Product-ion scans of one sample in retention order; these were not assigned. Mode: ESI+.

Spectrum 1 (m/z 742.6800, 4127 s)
Tall [> 30 %]: 468.557, 469.556, 497.607, 524.660, 525.653, 723.954, 724.946. Medium [10–30 %]: 442.667, 467.555, 523.723, 601.599, 683.864, 684.960, 685.861.

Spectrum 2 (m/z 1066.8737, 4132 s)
Tall [> 30 %]: 464.515, 603.747. Short [≤ 10 %]: 506.530, 1049.303.

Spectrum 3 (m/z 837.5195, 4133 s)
Tall [> 30 %]: 340.143, 780.911, 781.914, 819.146, 820.109, 820.851. Medium [10–30 %]: 777.900, 778.950, 779.971. Short [≤ 10 %]: 347.654, 446.713, 750.048, 751.057, 777.029.

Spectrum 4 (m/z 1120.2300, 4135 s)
Tall [> 30 %]: 552.608, 553.611, 554.614, 566.624, 567.627, 568.630.

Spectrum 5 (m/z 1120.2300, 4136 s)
Tall [> 30 %]: 552.832, 553.817, 554.816, 566.850, 567.823, 568.812.

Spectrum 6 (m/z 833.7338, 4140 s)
Tall [> 30 %]: 815.194, 816.085. Medium [10–30 %]: 534.806, 773.973, 776.046, 777.718, 798.074, 817.115. Short [≤ 10 %]: 709.721, 775.001, 788.022, 799.108, 802.045, 806.120.

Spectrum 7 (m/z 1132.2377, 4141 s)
Tall [> 30 %]: 566.623. Medium [10–30 %]: 552.607, 580.638. Short [≤ 10 %]: 579.626.

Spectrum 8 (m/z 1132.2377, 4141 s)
Tall [> 30 %]: 566.843. Medium [10–30 %]: 552.822, 580.856. Short [≤ 10 %]: 553.819.

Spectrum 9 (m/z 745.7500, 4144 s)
Tall [> 30 %]: 689.862, 727.969. Medium [10–30 %]: 604.774, 726.966. Short [≤ 10 %]: 685.895, 686.987, 688.006, 689.094, 709.904, 713.918, 729.052.

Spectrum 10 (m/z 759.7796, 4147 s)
Tall [> 30 %]: 741.960. Medium [10–30 %]: 703.914, 713.965, 728.022, 740.992. Short [≤ 10 %]: 184.111, 503.425, 504.316, 642.938, 700.029, 723.943, 742.929.

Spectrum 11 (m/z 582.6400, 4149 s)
Tall [> 30 %]: 564.011. Short [≤ 10 %]: 324.671, 353.666.

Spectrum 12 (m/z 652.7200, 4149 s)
Tall [> 30 %]: 295.300, 296.303, 297.306, 323.331, 324.334, 325.337. Short [≤ 10 %]: 267.268, 268.271, 282.316, 329.359, 352.363, 356.389, 357.392.

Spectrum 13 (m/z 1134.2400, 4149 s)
Tall [> 30 %]: 552.608, 553.611, 554.614, 580.639, 581.642, 582.645. Medium [10–30 %]: 296.331, 297.335. Short [≤ 10 %]: 324.362, 325.365, 535.604, 563.632, 567.628, 568.632.

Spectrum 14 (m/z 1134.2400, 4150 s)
Tall [> 30 %]: 552.846, 553.802, 554.751, 580.863, 581.807, 582.758. Short [≤ 10 %]: 567.807.

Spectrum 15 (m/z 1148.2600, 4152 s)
Tall [> 30 %]: 566.831, 567.832, 568.810, 580.843, 581.849, 582.828.

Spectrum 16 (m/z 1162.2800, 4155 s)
Tall [> 30 %]: 580.639, 581.642, 582.645.

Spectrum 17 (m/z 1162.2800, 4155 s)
Tall [> 30 %]: 580.915, 581.891, 582.867.

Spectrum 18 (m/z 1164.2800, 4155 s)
Tall [> 30 %]: 581.642, 582.645, 583.649. Medium [10–30 %]: 580.639, 584.651.

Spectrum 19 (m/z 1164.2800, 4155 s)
Tall [> 30 %]: 581.882, 582.873, 583.850. Medium [10–30 %]: 580.890, 584.848.

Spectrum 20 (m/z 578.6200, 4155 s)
Tall [> 30 %]: 578.622. Short [≤ 10 %]: 104.996, 106.911, 200.109, 210.075, 218.191, 256.996, 356.319, 418.306.

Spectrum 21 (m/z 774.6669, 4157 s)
Tall [> 30 %]: 580.853. Medium [10–30 %]: 756.008, 757.030. Short [≤ 10 %]: 441.446, 581.791.

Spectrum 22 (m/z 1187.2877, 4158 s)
Tall [> 30 %]: 580.874, 608.913. Medium [10–30 %]: 581.889, 607.924. Short [≤ 10 %]: 582.901, 606.919.

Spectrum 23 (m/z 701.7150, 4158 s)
Tall [> 30 %]: 683.893. Medium [10–30 %]: 582.829, 583.837. Short [≤ 10 %]: 323.311, 365.421, 407.476, 477.660, 491.672, 584.822, 643.862, 645.801, 665.866, 682.941, 684.856.

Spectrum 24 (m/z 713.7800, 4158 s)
Tall [> 30 %]: 581.642, 582.646. Medium [10–30 %]: 132.138. Short [≤ 10 %]: 133.142, 580.639.

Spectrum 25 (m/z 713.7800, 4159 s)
Tall [> 30 %]: 581.844, 582.806. Medium [10–30 %]: 580.892. Short [≤ 10 %]: 583.523, 695.923.

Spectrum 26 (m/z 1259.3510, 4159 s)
Tall [> 30 %]: 323.331, 580.639, 680.728. Medium [10–30 %]: 324.336, 352.393, 356.389, 581.643, 624.674, 679.715. Short [≤ 10 %]: 296.332, 325.335, 562.625, 582.647, 1233.474.

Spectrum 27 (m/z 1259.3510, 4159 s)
Tall [> 30 %]: 680.963. Medium [10–30 %]: 580.836, 679.966. Short [≤ 10 %]: 678.941.

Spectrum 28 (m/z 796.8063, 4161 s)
Tall [> 30 %]: 684.556, 740.618. Medium [10–30 %]: 131.070, 683.551. Short [≤ 10 %]: 113.060, 184.074, 628.490, 739.615.

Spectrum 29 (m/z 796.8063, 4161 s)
Tall [> 30 %]: 740.870. Medium [10–30 %]: 778.991. Short [≤ 10 %]: 684.791, 739.915.

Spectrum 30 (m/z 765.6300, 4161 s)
Tall [> 30 %]: 709.568, 765.631. Medium [10–30 %]: 653.505.

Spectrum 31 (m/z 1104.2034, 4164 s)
Tall [> 30 %]: 524.576, 580.639. Medium [10–30 %]: 552.607. Short [≤ 10 %]: 296.331.

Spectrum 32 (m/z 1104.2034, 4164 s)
Tall [> 30 %]: 524.759, 580.826. Medium [10–30 %]: 552.818. Short [≤ 10 %]: 581.482.

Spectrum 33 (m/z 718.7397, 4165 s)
Tall [> 30 %]: 701.016, 701.957. Medium [10–30 %]: 577.755, 662.930, 684.022, 699.986. Short [≤ 10 %]: 660.963, 662.025, 682.974, 685.975, 687.066, 702.854.

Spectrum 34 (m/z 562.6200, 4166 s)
Tall [> 30 %]: 563.064. Short [≤ 10 %]: 561.585.

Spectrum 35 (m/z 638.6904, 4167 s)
Tall [> 30 %]: 296.329, 300.326, 328.356, 329.360, 330.363, 352.392, 356.388, 357.394. Medium [10–30 %]: 298.309, 324.364, 325.366, 338.381, 358.394, 590.652.

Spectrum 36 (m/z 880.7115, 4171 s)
Tall [> 30 %]: 597.798, 599.694, 600.705, 862.010, 863.037. Medium [10–30 %]: 598.661, 863.966. Short [≤ 10 %]: 337.402, 525.672, 611.594, 821.958, 823.079, 825.065, 846.108.

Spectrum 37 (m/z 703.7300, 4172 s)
Tall [> 30 %]: 684.973, 685.911. Medium [10–30 %]: 364.395, 365.396, 393.481, 631.860, 647.780, 667.928, 671.904, 686.875. Short [≤ 10 %]: 184.131, 643.904, 644.934, 645.866.

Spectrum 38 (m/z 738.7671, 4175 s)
Tall [> 30 %]: 607.887, 680.984, 681.986, 721.004, 721.968. Medium [10–30 %]: 580.898, 606.938, 674.027, 682.911, 720.053, 724.060. Short [≤ 10 %]: 651.032, 655.995, 704.032.

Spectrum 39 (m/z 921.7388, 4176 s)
Tall [> 30 %]: 575.759, 576.726, 580.960, 602.814, 904.138, 905.104. Medium [10–30 %]: 552.891, 598.802, 599.763, 600.803, 601.861, 622.879, 862.050, 903.187.

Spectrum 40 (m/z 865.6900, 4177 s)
Tall [> 30 %]: 197.142, 198.178, 669.904, 783.874, 806.977, 809.970, 833.904, 847.134, 848.129. Medium [10–30 %]: 647.754, 667.913, 668.826, 681.920, 834.963.

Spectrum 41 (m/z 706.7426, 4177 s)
Tall [> 30 %]: 671.880. Medium [10–30 %]: 653.895, 688.964, 689.926. Short [≤ 10 %]: 687.947.

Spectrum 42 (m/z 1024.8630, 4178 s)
Tall [> 30 %]: 464.509, 561.707, 686.819. Medium [10–30 %]: 714.808, 784.870, 1007.196. Short [≤ 10 %]: 279.335, 543.700.

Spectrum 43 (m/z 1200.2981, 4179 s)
Tall [> 30 %]: 580.817, 613.746, 620.877. Medium [10–30 %]: 596.764, 597.692, 639.822, 1140.405, 1182.567. Short [≤ 10 %]: 611.881, 612.676, 625.783, 638.739, 951.144, 1126.486.

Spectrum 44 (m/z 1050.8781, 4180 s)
Tall [> 30 %]: 464.529, 587.731, 712.819. Medium [10–30 %]: 740.895, 784.893, 1033.239. Short [≤ 10 %]: 569.839, 588.340, 1032.342.

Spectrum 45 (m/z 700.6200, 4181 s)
Tall [> 30 %]: 581.867, 582.826, 683.853. Medium [10–30 %]: 583.814, 681.909, 682.898. Short [≤ 10 %]: 580.891.

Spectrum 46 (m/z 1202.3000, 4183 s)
Tall [> 30 %]: 580.848, 622.953. Medium [10–30 %]: 641.805, 1202.304. Short [≤ 10 %]: 429.257, 581.917, 597.770, 613.860, 615.692, 622.049, 650.952, 1170.396, 1184.349.

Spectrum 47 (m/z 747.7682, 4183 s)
Tall [> 30 %]: 730.021. Medium [10–30 %]: 606.823, 730.944. Short [≤ 10 %]: 184.178, 553.890, 687.428, 688.065, 691.840, 702.928, 706.121, 712.094, 716.019, 729.114.

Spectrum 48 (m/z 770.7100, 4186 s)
Tall [> 30 %]: 496.592, 497.597, 524.632, 525.630. Medium [10–30 %]: 523.658, 552.778, 553.730, 753.100. Short [≤ 10 %]: 629.795, 752.057.

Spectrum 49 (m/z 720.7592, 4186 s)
Tall [> 30 %]: 702.982, 703.911. Medium [10–30 %]: 685.960, 702.065. Short [≤ 10 %]: 660.879, 662.979, 663.841, 664.936, 674.997, 688.982.

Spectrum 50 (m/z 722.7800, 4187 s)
Tall [> 30 %]: 687.957, 703.987, 704.984, 705.956. Medium [10–30 %]: 647.954, 662.917, 666.909, 667.798, 669.924. Short [≤ 10 %]: 604.863, 661.938, 663.958, 664.947, 686.985.

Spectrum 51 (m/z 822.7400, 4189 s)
Tall [> 30 %]: 521.629, 522.649, 523.639, 549.671, 550.684, 551.662, 576.697, 577.674, 805.947. Medium [10–30 %]: 548.644, 575.704, 605.712, 636.834, 805.129.

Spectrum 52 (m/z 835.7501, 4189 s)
Tall [> 30 %]: 723.584, 779.647. Short [≤ 10 %]: 485.317, 499.333, 513.350, 527.364, 541.379, 555.397, 569.410, 583.426, 625.477, 667.519, 816.887, 817.886.

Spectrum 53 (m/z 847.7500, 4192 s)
Tall [> 30 %]: 547.672, 548.674, 575.745, 576.705, 830.979. Short [≤ 10 %]: 577.637, 830.177.

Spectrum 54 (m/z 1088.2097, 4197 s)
Tall [> 30 %]: 1070.312. Medium [10–30 %]: 1028.346, 1031.296, 1032.257, 1057.905, 1071.411. Short [≤ 10 %]: 512.749, 526.805, 527.691, 528.719, 847.086, 972.250, 1030.219, 1056.396.

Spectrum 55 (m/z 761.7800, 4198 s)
Tall [> 30 %]: 184.074. Medium [10–30 %]: 185.077.

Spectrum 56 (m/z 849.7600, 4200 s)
Tall [> 30 %]: 548.719, 549.724, 550.722, 576.754, 577.750, 578.752, 833.030. Medium [10–30 %]: 551.716, 575.758, 603.815, 604.764, 605.765, 606.849, 832.215.

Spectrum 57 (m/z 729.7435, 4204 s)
Tall [> 30 %]: 711.947. Medium [10–30 %]: 693.908, 710.956. Short [≤ 10 %]: 390.423, 391.413, 519.659, 533.643, 547.703, 561.756, 575.799, 589.840, 603.811, 645.863, 671.903.

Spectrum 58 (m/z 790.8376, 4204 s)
Tall [> 30 %]: 605.759, 772.152, 773.056. Medium [10–30 %]: 774.010. Short [≤ 10 %]: 492.735, 606.482, 730.974, 732.953, 733.945, 734.911, 754.935.

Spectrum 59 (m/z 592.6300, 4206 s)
Tall [> 30 %]: 270.361, 298.424, 326.464, 338.513, 354.510, 364.559, 382.547, 574.840.

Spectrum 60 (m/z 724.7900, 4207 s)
Tall [> 30 %]: 606.888, 607.876, 669.759, 706.985. Medium [10–30 %]: 688.809, 689.921, 705.970, 707.932. Short [≤ 10 %]: 667.852, 668.829.

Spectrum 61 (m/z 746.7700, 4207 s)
Tall [> 30 %]: 728.982. Medium [10–30 %]: 605.680, 690.843, 730.020. Short [≤ 10 %]: 184.161, 552.846, 589.853, 686.930, 710.996, 715.082.

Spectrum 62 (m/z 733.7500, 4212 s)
Tall [> 30 %]: 677.790, 715.068, 715.951. Medium [10–30 %]: 156.111, 184.141, 578.896, 620.891, 686.983, 697.036, 697.974, 716.959. Short [≤ 10 %]: 619.935, 674.936, 675.950.

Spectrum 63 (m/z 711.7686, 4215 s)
Tall [> 30 %]: 580.639. Medium [10–30 %]: 132.138, 594.655.

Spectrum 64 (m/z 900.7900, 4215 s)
Tall [> 30 %]: 601.713, 602.735, 884.015. Medium [10–30 %]: 600.714, 603.731, 883.093. Short [≤ 10 %]: 599.705, 865.986, 882.293.

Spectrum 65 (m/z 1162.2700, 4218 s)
Tall [> 30 %]: 580.639, 581.642, 582.645.

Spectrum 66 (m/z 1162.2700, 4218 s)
Tall [> 30 %]: 580.854, 581.880, 582.851.

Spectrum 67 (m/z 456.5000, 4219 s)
Tall [> 30 %]: 301.329, 302.333. Medium [10–30 %]: 300.326. Short [≤ 10 %]: 340.384.

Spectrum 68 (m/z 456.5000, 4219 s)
Tall [> 30 %]: 114.137, 197.194, 285.324, 297.335, 356.690, 366.894, 382.753, 386.697, 398.690, 408.675, 420.737, 439.501, 448.210. Medium [10–30 %]: 412.475.

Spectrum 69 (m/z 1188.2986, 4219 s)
Tall [> 30 %]: 580.639, 594.655, 608.669. Short [≤ 10 %]: 581.644, 607.662.

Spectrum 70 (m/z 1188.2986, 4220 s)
Tall [> 30 %]: 580.880, 594.888, 608.890. Short [≤ 10 %]: 581.871, 608.003, 609.568.

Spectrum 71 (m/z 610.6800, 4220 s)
Tall [> 30 %]: 592.080. Medium [10–30 %]: 352.728, 353.711.

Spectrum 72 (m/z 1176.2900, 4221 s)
Tall [> 30 %]: 580.639, 581.642, 582.645, 594.655, 595.658, 596.661.

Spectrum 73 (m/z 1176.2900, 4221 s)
Tall [> 30 %]: 580.871, 581.842, 582.843, 594.851, 595.855, 596.859.

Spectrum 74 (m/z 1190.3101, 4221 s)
Tall [> 30 %]: 580.639, 581.642, 582.645, 608.669, 609.673, 610.677. Medium [10–30 %]: 296.331, 297.334, 352.393, 595.657. Short [≤ 10 %]: 324.362, 353.397, 594.655, 596.661.

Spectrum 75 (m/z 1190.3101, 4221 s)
Tall [> 30 %]: 580.911, 581.897, 582.899, 608.944, 609.916, 610.888. Medium [10–30 %]: 595.916. Short [≤ 10 %]: 594.911, 596.933.

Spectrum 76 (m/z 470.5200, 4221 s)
Tall [> 30 %]: 339.382, 357.392, 470.520. Medium [10–30 %]: 338.378, 340.387, 341.397, 356.389, 358.395. Short [≤ 10 %]: 342.401.

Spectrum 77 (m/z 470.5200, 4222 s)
Tall [> 30 %]: 425.689, 426.745. Medium [10–30 %]: 343.325, 359.440, 452.491.

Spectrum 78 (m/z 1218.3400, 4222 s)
Tall [> 30 %]: 608.669, 609.673, 610.677.

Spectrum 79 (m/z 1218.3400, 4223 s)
Tall [> 30 %]: 608.928, 609.875, 610.812.

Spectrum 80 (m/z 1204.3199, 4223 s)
Tall [> 30 %]: 594.654, 595.658, 596.661, 608.670, 609.673, 610.677.

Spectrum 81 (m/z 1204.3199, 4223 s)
Tall [> 30 %]: 594.910, 595.895, 596.874, 608.923, 609.905, 610.878.

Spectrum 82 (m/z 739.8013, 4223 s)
Tall [> 30 %]: 609.674. Medium [10–30 %]: 132.138, 608.670.

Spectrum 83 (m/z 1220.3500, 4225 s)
Tall [> 30 %]: 609.673, 610.677, 611.680. Medium [10–30 %]: 608.670, 612.684.

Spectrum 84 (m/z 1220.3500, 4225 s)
Tall [> 30 %]: 609.914, 610.889, 611.880. Medium [10–30 %]: 608.927, 612.877.

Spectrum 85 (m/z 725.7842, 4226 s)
Tall [> 30 %]: 608.949, 609.862. Short [≤ 10 %]: 594.905, 595.891, 610.580.

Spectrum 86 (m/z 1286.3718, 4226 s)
Tall [> 30 %]: 323.331, 608.670. Medium [10–30 %]: 678.703. Short [≤ 10 %]: 356.388.

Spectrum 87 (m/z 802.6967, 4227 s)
Tall [> 30 %]: 608.901, 746.949, 785.074. Medium [10–30 %]: 745.935. Short [≤ 10 %]: 606.929, 729.033, 742.997, 745.017, 757.145, 767.002, 771.030, 784.203, 786.018.

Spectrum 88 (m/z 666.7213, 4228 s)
Tall [> 30 %]: 109.101, 120.044, 172.120, 177.164, 188.064, 197.765, 227.018, 251.747, 357.391, 414.366, 419.840, 609.670, 625.574, 631.720.

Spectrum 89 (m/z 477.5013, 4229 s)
Tall [> 30 %]: 459.656. Medium [10–30 %]: 165.182, 379.720, 421.417. Short [≤ 10 %]: 268.103, 300.956, 347.418, 407.446, 415.365, 417.674, 418.453.

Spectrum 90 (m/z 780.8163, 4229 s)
Tall [> 30 %]: 745.997, 762.989, 763.968. Medium [10–30 %]: 390.429, 721.705, 723.020, 724.869, 725.982, 727.871, 762.015, 766.052. Short [≤ 10 %]: 716.084, 718.112, 748.012.

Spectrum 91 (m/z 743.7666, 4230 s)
Tall [> 30 %]: 725.987. Medium [10–30 %]: 611.938, 612.935, 707.975. Short [≤ 10 %]: 407.495, 491.730, 519.850, 533.794, 589.867, 610.939, 685.946, 687.939, 698.052, 725.091.

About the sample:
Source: Homo sapiens
Mass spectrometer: LTQ Orbitrap Velos
Study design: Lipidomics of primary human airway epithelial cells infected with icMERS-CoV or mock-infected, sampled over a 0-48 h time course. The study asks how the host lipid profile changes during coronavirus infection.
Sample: material: primary human airway epithelial cells; method: lipidomics LC-MS/MS positive mode, HSS T3 column, LTQ Orbitrap Velos; time: 12 h; treatment: icMERS-CoV infection
Dataset: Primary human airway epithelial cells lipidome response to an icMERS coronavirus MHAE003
